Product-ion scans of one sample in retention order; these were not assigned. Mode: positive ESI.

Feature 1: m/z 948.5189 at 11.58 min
86.0971 : 22
125.0003 : 12
184.0737 : 100
185.0774 : 7
948.5182 : 6

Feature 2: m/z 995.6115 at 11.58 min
86.0972 : 25
104.1076 : 4
125.0002 : 12
184.0737 : 100
977.6039 : 10
978.5953 : 4

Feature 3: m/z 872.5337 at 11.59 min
86.0972 : 23
125.0002 : 11
146.9821 : 9
184.0737 : 100
804.5515 : 6
872.5335 : 10

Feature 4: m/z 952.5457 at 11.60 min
86.0972 : 20
91.9313 : 6
125.0003 : 12
184.0739 : 100
185.0773 : 5
894.4939 : 18
895.4962 : 5

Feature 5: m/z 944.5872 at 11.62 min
86.0972 : 22
125.0003 : 11
184.0737 : 100
185.0774 : 4
944.5988 : 10

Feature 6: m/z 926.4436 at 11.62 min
86.0972 : 20
125.0002 : 11
184.0738 : 100
185.0774 : 6
926.4566 : 9

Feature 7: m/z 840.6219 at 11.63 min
86.0972 : 16
125.0002 : 9
184.0737 : 100
782.5710 : 15
783.5743 : 6

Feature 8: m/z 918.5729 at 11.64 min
86.0972 : 20
125.0002 : 12
184.0737 : 100
918.5784 : 17

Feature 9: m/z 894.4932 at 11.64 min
86.0971 : 22
125.0002 : 11
184.0737 : 100
185.0771 : 4
894.4959 : 14

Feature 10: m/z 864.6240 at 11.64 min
86.0972 : 19
125.0002 : 10
184.0737 : 100
806.5710 : 11
807.5740 : 4

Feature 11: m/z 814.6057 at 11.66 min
86.0972 : 14
125.0002 : 8
184.0737 : 100
756.5543 : 18
757.5569 : 5

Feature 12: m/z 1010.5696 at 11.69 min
86.0972 : 21
125.0003 : 15
184.0738 : 100
185.0777 : 4
1010.5820 : 18

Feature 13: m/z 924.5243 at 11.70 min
86.0972 : 20
125.0002 : 12
184.0737 : 100
185.0775 : 8

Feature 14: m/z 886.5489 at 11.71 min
86.0972 : 20
125.0003 : 10
184.0738 : 100
886.5507 : 11

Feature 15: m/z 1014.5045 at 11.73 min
86.0972 : 20
125.0003 : 14
184.0738 : 100
185.0773 : 6
1014.5180 : 14

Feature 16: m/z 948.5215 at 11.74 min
86.0972 : 22
125.0003 : 12
184.0738 : 100
185.0771 : 7
948.5238 : 5

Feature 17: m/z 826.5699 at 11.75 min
86.0972 : 17
125.0003 : 10
184.0737 : 100
826.5736 : 10

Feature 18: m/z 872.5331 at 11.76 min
86.0972 : 19
125.0002 : 10
146.9821 : 4
184.0737 : 100
872.5333 : 11

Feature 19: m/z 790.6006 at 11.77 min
86.0972 : 20
91.9320 : 7
125.0003 : 11
146.9817 : 5
184.0738 : 100
758.5700 : 6

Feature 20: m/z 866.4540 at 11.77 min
86.0972 : 19
125.0003 : 10
184.0737 : 100
185.0771 : 10

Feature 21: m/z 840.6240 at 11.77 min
86.0972 : 16
125.0003 : 8
184.0738 : 100
782.5714 : 13

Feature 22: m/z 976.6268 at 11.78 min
86.0972 : 21
125.0003 : 11
184.0738 : 100
918.5769 : 22
919.5785 : 9

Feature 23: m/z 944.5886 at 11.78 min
86.0972 : 19
91.9315 : 4
125.0001 : 12
184.0738 : 100
944.5979 : 8

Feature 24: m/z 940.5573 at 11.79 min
86.0971 : 58
91.9330 : 16
95.0862 : 4
125.0004 : 5
146.9820 : 43
184.0739 : 100
185.0775 : 4
621.4816 : 4
685.5385 : 61
686.5396 : 19
804.5560 : 20
805.5496 : 10
881.4816 : 18
882.4810 : 4
940.5621 : 71

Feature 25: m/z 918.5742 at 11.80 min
86.0972 : 18
125.0003 : 11
184.0737 : 100
918.5779 : 15

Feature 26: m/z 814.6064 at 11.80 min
86.0972 : 14
125.0003 : 8
184.0738 : 100
756.5550 : 16
757.5589 : 5

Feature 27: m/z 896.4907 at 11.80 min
86.0972 : 22
125.0003 : 10
184.0738 : 100
185.0776 : 6
896.4927 : 11

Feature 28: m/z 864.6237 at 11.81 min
86.0972 : 20
125.0003 : 10
184.0737 : 100
185.0772 : 4
806.5715 : 6

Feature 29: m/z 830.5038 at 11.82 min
86.0972 : 19
125.0003 : 11
184.0738 : 100
185.0774 : 9
830.5007 : 7

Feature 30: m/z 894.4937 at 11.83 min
86.0972 : 21
125.0003 : 12
184.0738 : 100
185.0774 : 5
894.4970 : 12

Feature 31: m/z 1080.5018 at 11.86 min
86.0972 : 26
91.9279 : 4
91.9342 : 6
125.0003 : 15
184.0738 : 100
1080.4999 : 23

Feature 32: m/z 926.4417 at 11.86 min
86.0972 : 20
125.0003 : 12
184.0738 : 100
185.0766 : 6

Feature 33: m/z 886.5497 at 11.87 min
86.0972 : 19
125.0003 : 11
184.0738 : 100
185.0774 : 5
828.5462 : 5
886.5513 : 9

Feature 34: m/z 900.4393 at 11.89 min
86.0972 : 23
125.0002 : 13
184.0737 : 100
185.0768 : 5
900.4366 : 7

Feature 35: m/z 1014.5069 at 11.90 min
86.0972 : 22
125.0002 : 12
184.0738 : 100
185.0772 : 6
1014.5135 : 15

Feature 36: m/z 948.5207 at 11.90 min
86.0972 : 19
125.0002 : 11
184.0738 : 100
185.0774 : 7
948.5240 : 6

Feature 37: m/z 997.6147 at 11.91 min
86.0972 : 24
91.9277 : 4
91.9342 : 4
104.1077 : 5
125.0001 : 13
184.0737 : 100
185.0776 : 6
979.6010 : 12
980.6060 : 6
997.6005 : 4

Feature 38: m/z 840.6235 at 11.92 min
86.0972 : 17
125.0003 : 9
184.0738 : 100
782.5700 : 14
783.5738 : 5

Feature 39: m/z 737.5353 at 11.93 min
86.0972 : 12
104.1077 : 5
125.0004 : 6
184.0738 : 100
554.4712 : 13
737.5369 : 12

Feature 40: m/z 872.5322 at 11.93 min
86.0972 : 20
91.9301 : 4
125.0003 : 11
146.9825 : 6
184.0738 : 100
872.5366 : 10

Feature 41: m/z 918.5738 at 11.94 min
86.0972 : 18
125.0002 : 10
184.0737 : 100
918.5780 : 14

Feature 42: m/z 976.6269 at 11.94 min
86.0972 : 18
125.0002 : 10
184.0738 : 100
185.0774 : 4
918.5767 : 22
919.5816 : 8

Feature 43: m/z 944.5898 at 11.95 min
86.0972 : 23
91.9318 : 4
125.0002 : 11
184.0737 : 100
185.0768 : 4
908.6135 : 6
944.5896 : 9

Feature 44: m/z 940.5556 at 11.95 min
71.0738 : 12
86.0972 : 66
91.9326 : 16
125.0003 : 9
146.9822 : 35
184.0738 : 100
671.5192 : 14
685.4232 : 4
685.5389 : 93
686.5430 : 26
804.5457 : 9
809.5283 : 5
845.5054 : 4
881.4814 : 24
882.4874 : 11
940.5617 : 85

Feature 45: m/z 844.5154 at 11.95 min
86.0972 : 35
125.0005 : 9
162.9560 : 7
184.0738 : 100
185.0772 : 9
785.4514 : 8

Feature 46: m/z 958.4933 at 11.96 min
86.0972 : 25
125.0002 : 12
184.0737 : 100
185.0776 : 6
900.4410 : 17

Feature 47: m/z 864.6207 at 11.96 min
86.0972 : 15
125.0003 : 9
184.0737 : 100
806.5707 : 15
807.5749 : 6

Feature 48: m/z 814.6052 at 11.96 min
86.0971 : 15
125.0002 : 8
184.0737 : 100
756.5543 : 16
757.5582 : 4

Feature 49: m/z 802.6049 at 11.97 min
86.0972 : 17
125.0002 : 9
184.0737 : 100
744.5550 : 12

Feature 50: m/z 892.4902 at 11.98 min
86.0972 : 22
125.0003 : 11
184.0738 : 100
185.0772 : 6
892.5025 : 9

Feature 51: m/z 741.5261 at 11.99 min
86.0972 : 20
104.1076 : 4
125.0003 : 11
184.0739 : 100
185.0773 : 6
723.5208 : 10

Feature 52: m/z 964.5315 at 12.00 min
86.0972 : 27
91.9284 : 5
125.0003 : 12
146.9820 : 10
184.0738 : 100
185.0772 : 7
645.4839 : 8
828.5520 : 20
829.5465 : 5
964.5392 : 10

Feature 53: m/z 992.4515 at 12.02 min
86.0972 : 22
125.0002 : 12
184.0738 : 100
185.0774 : 5
992.4496 : 16

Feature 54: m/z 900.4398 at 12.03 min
86.0972 : 20
125.0003 : 12
184.0737 : 100
185.0773 : 6
900.4432 : 9

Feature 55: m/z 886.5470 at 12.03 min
86.0972 : 19
125.0003 : 10
184.0738 : 100
185.0771 : 4
828.5153 : 7
886.5513 : 8

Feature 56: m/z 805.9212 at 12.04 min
86.0972 : 21
125.0002 : 12
184.0737 : 100

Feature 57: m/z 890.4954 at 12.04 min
86.0972 : 24
125.0003 : 12
184.0737 : 100
185.0774 : 5

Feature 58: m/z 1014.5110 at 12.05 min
86.0972 : 20
125.0003 : 13
184.0737 : 100
185.0776 : 5
1014.5137 : 13

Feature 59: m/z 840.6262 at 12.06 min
86.0972 : 17
125.0002 : 8
184.0737 : 100
782.5703 : 12

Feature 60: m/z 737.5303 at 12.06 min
86.0972 : 13
104.1077 : 5
125.0002 : 7
184.0738 : 100
554.4709 : 13
737.5377 : 9

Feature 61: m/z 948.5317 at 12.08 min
86.0972 : 21
125.0003 : 12
184.0738 : 100
185.0777 : 7
948.5214 : 7

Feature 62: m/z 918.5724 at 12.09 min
86.0972 : 18
125.0003 : 11
184.0737 : 100
918.5771 : 17

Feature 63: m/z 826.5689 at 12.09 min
86.0972 : 19
125.0003 : 10
184.0737 : 100
826.5738 : 12

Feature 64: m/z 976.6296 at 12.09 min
86.0972 : 17
125.0002 : 10
184.0738 : 100
918.5764 : 20
919.5810 : 8

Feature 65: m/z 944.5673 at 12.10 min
86.0972 : 22
125.0002 : 12
184.0738 : 100
908.6127 : 6

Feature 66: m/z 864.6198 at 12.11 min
86.0972 : 18
125.0003 : 10
184.0738 : 100
806.5709 : 20
807.5741 : 5

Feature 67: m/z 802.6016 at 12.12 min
86.0972 : 16
125.0003 : 8
184.0738 : 100
744.5554 : 12

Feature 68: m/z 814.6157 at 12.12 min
86.0972 : 16
125.0003 : 9
184.0739 : 100
756.5557 : 12

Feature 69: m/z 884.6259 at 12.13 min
86.0972 : 16
125.0002 : 7
184.0737 : 100
826.5736 : 18
827.5754 : 5

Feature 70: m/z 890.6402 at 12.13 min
86.0972 : 19
125.0002 : 9
184.0737 : 100
185.0774 : 5
832.5923 : 10

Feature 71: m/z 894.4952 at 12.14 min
86.0972 : 19
125.0002 : 11
184.0737 : 100
185.0773 : 6
894.4957 : 8

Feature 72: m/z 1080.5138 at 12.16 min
86.0972 : 22
125.0003 : 16
184.0738 : 100
185.0777 : 6
1080.5015 : 28

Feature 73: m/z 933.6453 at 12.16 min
86.0972 : 20
125.0003 : 11
184.0738 : 100
185.0773 : 5
628.5421 : 4

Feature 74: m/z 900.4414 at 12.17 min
86.0972 : 20
125.0002 : 12
184.0737 : 100
185.0773 : 6
900.4425 : 9

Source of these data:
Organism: Homo sapiens
MS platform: Q-Exactive
Preparation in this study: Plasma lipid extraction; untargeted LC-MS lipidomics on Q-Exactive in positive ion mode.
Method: positive mode LC-MS, Q-Exactive
Clinical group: early-stage lung cancer
Material: plasma
Dataset: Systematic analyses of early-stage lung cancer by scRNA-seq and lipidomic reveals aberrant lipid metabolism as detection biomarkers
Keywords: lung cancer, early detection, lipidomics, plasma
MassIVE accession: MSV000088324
